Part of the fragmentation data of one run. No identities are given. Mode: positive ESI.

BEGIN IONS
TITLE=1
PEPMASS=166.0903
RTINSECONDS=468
120.081 100
124.088 50
107.062 8
123.044 6
125.073 6
121.066 5
145.077 5
103.042 5
149.061 5
139.087 4
END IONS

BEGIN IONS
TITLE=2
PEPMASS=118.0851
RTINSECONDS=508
118.084 100
94.946 12
76.932 9
95.954 5
END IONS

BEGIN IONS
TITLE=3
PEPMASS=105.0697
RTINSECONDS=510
105.070 100
79.051 7
86.096 7
103.063 6
END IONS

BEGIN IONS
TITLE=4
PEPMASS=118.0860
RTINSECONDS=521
118.085 100
94.941 5
END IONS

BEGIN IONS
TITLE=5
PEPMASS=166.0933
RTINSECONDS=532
124.086 100
120.079 84
166.097 83
121.073 8
125.108 7
121.055 6
109.100 6
120.045 6
122.084 5
107.058 5
148.091 5
139.121 4
END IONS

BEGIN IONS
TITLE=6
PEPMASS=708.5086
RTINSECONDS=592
663.452 100
664.455 46
495.265 30
439.203 21
607.388 21
327.078 14
496.268 12
608.391 10
665.458 10
708.510 10
551.330 9
383.138 9
251.045 6
440.207 6
497.273 3
552.330 3
328.081 2
609.395 2
END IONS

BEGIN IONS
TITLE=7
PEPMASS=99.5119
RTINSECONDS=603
97.009 100
88.005 53
98.006 12
96.009 12
87.004 11
89.000 7
77.998 4
95.006 2
97.089 2
END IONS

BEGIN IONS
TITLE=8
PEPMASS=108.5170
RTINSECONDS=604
96.009 100
87.004 91
105.014 15
97.009 7
77.999 7
86.004 5
106.011 5
95.010 4
79.001 3
END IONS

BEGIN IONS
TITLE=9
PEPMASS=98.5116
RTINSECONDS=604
96.008 100
87.003 64
97.006 25
77.998 13
88.003 8
87.093 5
74.975 5
88.024 4
93.001 4
88.998 4
86.010 3
90.947 3
88.949 2
END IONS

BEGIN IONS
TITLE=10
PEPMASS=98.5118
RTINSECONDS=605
96.009 100
87.005 93
97.010 34
88.005 8
77.998 6
90.946 5
95.012 3
77.003 2
END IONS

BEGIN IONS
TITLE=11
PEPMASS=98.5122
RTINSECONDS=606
87.004 100
96.009 99
97.011 14
77.999 8
86.006 6
90.947 6
88.006 5
86.984 3
76.998 2
END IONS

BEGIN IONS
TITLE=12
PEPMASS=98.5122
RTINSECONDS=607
96.009 100
87.004 92
97.009 11
86.007 6
95.011 4
78.000 3
90.944 3
88.024 3
91.928 2
END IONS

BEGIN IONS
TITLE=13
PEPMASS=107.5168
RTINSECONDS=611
87.003 100
86.007 89
95.011 61
96.010 50
105.014 20
97.011 13
87.108 11
104.016 9
88.931 9
98.014 8
97.117 6
95.116 6
97.950 5
END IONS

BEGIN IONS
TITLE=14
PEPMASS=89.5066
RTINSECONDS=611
87.004 100
77.998 5
86.006 4
END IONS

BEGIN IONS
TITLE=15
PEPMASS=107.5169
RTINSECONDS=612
86.007 100
87.003 90
95.012 58
96.010 23
88.933 20
98.017 17
99.931 11
93.018 11
97.967 11
77.999 10
77.002 10
98.951 8
104.016 5
94.002 4
END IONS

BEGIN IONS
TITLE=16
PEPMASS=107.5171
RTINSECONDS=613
87.004 100
86.005 88
95.011 80
96.008 35
104.015 15
89.942 12
95.082 11
86.025 11
77.995 10
93.020 9
105.013 9
88.929 9
97.940 8
END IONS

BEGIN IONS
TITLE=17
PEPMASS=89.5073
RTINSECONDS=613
87.004 100
77.999 5
86.007 3
END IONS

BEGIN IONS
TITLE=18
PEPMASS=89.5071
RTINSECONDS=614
87.004 100
77.999 4
86.008 3
END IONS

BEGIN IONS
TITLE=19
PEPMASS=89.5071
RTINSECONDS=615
87.004 100
77.999 7
86.006 6
END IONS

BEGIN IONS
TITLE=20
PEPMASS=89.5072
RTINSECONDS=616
87.004 100
86.006 6
77.998 4
END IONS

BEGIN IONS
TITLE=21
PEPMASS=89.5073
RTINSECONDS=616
87.004 100
78.000 5
END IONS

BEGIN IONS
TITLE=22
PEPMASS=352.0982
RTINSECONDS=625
329.081 100
209.126 24
331.112 17
240.993 13
172.980 12
285.087 12
215.999 10
263.993 10
227.016 10
227.216 10
287.025 9
281.061 9
216.022 9
241.034 9
277.034 9
170.000 8
273.340 8
304.881 8
END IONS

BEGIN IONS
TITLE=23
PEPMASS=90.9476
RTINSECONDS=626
88.024 100
88.005 34
79.018 20
77.012 17
87.005 16
90.948 15
86.980 14
END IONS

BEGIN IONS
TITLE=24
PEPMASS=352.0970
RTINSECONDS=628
329.082 100
330.083 42
281.061 36
285.095 25
328.996 22
84.958 19
157.997 16
301.088 16
319.879 15
331.116 14
193.871 14
243.039 14
287.833 14
154.902 13
251.038 13
171.012 12
176.001 12
283.083 12
END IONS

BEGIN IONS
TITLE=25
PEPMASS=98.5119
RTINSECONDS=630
96.008 100
87.004 86
77.999 15
90.948 8
96.126 5
97.005 4
END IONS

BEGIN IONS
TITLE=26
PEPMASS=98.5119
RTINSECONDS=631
96.009 100
87.004 61
88.998 5
82.996 5
86.007 5
87.040 4
86.929 3
END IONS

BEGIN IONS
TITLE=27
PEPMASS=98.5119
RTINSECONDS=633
87.005 100
96.009 89
88.006 14
95.007 7
END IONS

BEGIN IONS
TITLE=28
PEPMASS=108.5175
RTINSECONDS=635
96.009 100
87.004 74
105.014 25
95.010 10
97.006 3
99.014 3
95.986 3
78.001 3
80.050 3
94.013 3
END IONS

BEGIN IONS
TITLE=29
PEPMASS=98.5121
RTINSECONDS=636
87.004 100
96.010 77
97.010 19
86.008 10
END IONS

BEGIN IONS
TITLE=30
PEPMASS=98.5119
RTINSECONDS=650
87.005 100
96.008 59
97.010 9
END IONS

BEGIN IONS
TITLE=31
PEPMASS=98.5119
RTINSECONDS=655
96.009 100
87.005 51
90.945 16
86.986 11
92.006 11
END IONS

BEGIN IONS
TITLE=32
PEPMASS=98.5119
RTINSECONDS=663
96.008 100
87.004 73
90.945 22
95.010 15
END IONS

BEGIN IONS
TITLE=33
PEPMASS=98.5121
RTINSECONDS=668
87.003 100
96.008 38
95.015 17
90.949 12
77.997 8
END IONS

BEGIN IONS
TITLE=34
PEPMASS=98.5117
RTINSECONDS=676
96.010 100
87.004 71
82.998 12
END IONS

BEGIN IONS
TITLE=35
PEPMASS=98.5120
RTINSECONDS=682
96.009 100
87.003 58
88.007 10
86.952 8
97.011 8
90.950 5
END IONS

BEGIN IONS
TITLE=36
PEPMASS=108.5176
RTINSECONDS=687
87.004 100
96.009 96
95.011 17
98.012 15
99.014 10
86.004 9
105.014 9
107.015 9
97.007 8
94.986 7
END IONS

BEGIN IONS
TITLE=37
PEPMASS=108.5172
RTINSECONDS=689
87.004 100
96.010 72
95.012 19
77.997 8
86.007 6
106.962 4
END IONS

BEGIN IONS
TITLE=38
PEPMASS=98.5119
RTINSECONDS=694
96.009 100
87.003 33
86.005 15
88.952 6
END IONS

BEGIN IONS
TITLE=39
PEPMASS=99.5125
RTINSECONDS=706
97.009 100
88.004 18
89.004 10
96.007 10
87.006 7
END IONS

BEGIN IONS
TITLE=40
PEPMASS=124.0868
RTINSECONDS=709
124.089 100
106.074 15
84.045 10
115.962 5
117.959 2
END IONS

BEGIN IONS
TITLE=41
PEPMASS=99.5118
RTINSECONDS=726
97.009 100
88.004 61
98.007 18
96.009 13
78.999 10
89.004 8
END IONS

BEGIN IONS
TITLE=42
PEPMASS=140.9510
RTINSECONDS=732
140.950 100
116.964 15
117.925 11
121.016 9
113.102 8
131.969 7
133.970 7
124.949 6
117.946 6
128.956 6
END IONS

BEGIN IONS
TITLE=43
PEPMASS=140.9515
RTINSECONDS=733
140.952 100
118.944 16
119.896 10
114.090 9
97.969 8
135.955 8
111.944 8
119.954 8
131.954 7
113.968 7
130.977 7
122.079 7
74.940 6
END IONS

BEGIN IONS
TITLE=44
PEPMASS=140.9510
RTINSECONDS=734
140.951 100
116.973 10
129.949 10
112.975 9
131.951 8
118.941 7
120.959 6
85.948 6
117.976 6
131.979 5
97.970 5
82.020 5
118.969 3
END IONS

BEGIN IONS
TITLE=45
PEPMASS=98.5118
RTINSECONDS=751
96.009 100
87.005 83
77.997 16
86.005 11
88.002 11
90.949 6
END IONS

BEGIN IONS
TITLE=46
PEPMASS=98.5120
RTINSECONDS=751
96.010 100
87.004 99
78.000 20
97.008 8
86.001 6
90.950 5
END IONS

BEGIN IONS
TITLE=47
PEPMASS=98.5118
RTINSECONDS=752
87.005 100
96.009 85
88.002 7
90.948 5
88.949 3
END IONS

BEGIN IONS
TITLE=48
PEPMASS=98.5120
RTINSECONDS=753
96.009 100
87.004 66
86.006 9
82.996 7
90.947 6
77.996 5
96.061 4
95.013 4
END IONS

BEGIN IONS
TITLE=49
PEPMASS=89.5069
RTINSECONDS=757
87.004 100
86.007 11
77.998 5
86.910 5
82.002 3
88.004 3
END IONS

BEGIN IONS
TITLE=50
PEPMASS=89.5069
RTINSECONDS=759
87.004 100
79.016 3
86.006 3
88.003 3
82.997 3
86.974 2
END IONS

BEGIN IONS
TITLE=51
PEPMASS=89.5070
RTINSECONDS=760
87.004 100
86.009 6
78.001 5
77.987 3
86.953 2
END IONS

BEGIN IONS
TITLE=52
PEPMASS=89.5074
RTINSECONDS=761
87.004 100
86.006 11
77.998 7
87.123 2
END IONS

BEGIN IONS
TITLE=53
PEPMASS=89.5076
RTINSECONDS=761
87.003 100
77.998 10
86.007 4
END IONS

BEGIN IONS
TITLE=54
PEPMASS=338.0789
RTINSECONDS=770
315.064 100
84.959 28
153.064 20
331.116 20
271.080 18
315.023 18
333.085 18
250.865 17
261.024 17
74.933 15
227.020 15
313.101 15
315.113 14
316.081 13
147.967 12
305.010 11
334.089 11
205.979 11
END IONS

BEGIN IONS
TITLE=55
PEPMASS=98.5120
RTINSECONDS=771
96.010 100
87.004 99
95.014 11
86.007 6
97.007 6
82.997 5
86.938 5
88.006 4
88.948 4
END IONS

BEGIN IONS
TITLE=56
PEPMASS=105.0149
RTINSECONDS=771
77.038 100
87.511 97
79.052 84
END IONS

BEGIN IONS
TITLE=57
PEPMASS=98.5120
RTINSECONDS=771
87.004 100
96.009 73
90.950 26
77.998 17
87.061 12
90.933 11
86.967 9
94.996 9
95.014 9
87.076 7
END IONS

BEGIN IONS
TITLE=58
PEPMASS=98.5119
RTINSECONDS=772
96.010 100
87.005 80
77.999 15
95.011 8
86.006 7
89.969 7
80.050 4
90.949 4
END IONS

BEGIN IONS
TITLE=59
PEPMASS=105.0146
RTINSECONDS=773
103.053 100
79.060 78
101.007 41
91.011 22
END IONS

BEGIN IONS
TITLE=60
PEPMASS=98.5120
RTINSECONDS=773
96.010 100
87.005 64
77.999 10
86.007 10
87.039 8
77.002 7
96.082 4
END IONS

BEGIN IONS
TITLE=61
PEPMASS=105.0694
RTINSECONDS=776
105.070 100
103.054 9
END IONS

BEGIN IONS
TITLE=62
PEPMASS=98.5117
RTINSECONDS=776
96.008 100
87.005 75
97.009 20
77.996 9
88.006 7
90.949 3
END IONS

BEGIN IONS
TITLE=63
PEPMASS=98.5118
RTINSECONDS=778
87.005 100
96.008 61
77.995 7
86.006 7
90.948 4
END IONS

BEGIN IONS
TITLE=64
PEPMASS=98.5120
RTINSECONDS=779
96.010 100
87.006 73
77.998 12
97.005 11
END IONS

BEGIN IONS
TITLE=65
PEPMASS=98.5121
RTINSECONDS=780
87.005 100
96.010 45
90.949 11
82.998 7
97.009 7
END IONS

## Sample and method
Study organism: Escherichia coli
Instrument: maXis 4G
Extract: solid-phase extraction, methanol eluate
Material: culture supernatant
Medium: tryptic soy broth
Title: AMG Bloom Attack
